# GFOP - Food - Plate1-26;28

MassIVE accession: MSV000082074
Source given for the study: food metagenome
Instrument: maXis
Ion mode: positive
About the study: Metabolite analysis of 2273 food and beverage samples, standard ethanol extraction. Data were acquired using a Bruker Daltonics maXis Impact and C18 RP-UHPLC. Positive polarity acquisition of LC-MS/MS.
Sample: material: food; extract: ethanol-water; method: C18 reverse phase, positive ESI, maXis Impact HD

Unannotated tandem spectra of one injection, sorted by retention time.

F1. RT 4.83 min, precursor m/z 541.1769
275.199;4|279.076;4|379.122;12|541.172;100

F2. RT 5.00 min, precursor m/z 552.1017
285.076;100|286.079;19|287.081;3|307.058;79|308.061;10|341.032;4|359.045;15|360.049;3|377.055;31|378.060;6|401.055;3|419.065;2|469.111;11|485.081;2|503.081;4|511.122;7|537.101;4

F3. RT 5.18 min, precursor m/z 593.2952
413.089;5|549.306;15|550.307;4|591.279;5|593.292;100

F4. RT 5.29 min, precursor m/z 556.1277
288.055;38|289.058;3|291.063;100|292.067;10|297.059;17|309.073;2

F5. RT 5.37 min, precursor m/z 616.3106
127.039;17|141.017;26|145.044;34|147.068;18|147.119;18|219.175;18|275.201;22|393.962;23|413.973;18|455.989;22|475.990;17|477.984;43|540.007;100|558.010;41

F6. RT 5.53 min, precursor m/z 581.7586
127.039;19|145.049;5|147.116;6|189.165;5|203.179;8|261.028;13|279.039;49|335.028;8|347.066;5|421.348;7|425.098;33|426.100;7|437.341;5|481.086;100|482.090;20|483.093;5|541.110;6|570.251;8|570.756;5|571.258;19|571.761;11|572.262;7

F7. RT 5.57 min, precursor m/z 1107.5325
127.039;7|129.053;3|141.021;3|147.065;5|257.230;2|331.101;2|419.336;2|421.335;3|423.363;8|424.363;6|437.342;3|441.377;2|445.137;2|507.132;25|508.132;5|581.389;3|582.392;2|599.397;2|600.393;3|961.453;2|1105.519;82|1107.532;100

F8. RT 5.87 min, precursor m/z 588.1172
285.076;59|286.079;9|307.058;100|308.062;11|325.068;3|341.034;2|359.045;8|377.055;21|378.059;4

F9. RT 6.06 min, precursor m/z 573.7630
127.040;19|145.051;5|149.132;7|203.180;8|215.180;6|237.029;7|261.030;8|279.039;53|280.045;5|335.030;33|395.050;8|425.097;12|481.087;100|482.091;21|490.231;11|541.107;9|554.254;7|562.259;5|562.756;7|563.260;47|563.763;30|564.266;9

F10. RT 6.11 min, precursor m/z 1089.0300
85.030;22|101.025;16|127.040;41|129.055;28|145.049;100|147.065;26|217.196;13|405.351;22|423.363;85|424.366;32|441.373;10|482.238;19|491.244;17|491.743;12|507.132;31|651.282;12|871.458;14|944.485;12|963.468;37|964.467;16|981.474;35|982.477;16

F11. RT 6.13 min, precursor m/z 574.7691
107.087;6|109.102;5|127.040;24|133.103;5|145.052;6|161.132;5|203.180;7|205.195;5|261.028;8|279.039;31|335.028;10|407.087;5|425.097;30|426.101;7|481.087;100|482.091;19|483.090;5|499.098;7|541.105;8|563.260;29|563.763;24|564.264;7

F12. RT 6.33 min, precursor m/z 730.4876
280.265;8|281.266;3|298.275;15|299.276;3|316.285;100|317.288;19|318.290;2|437.191;3
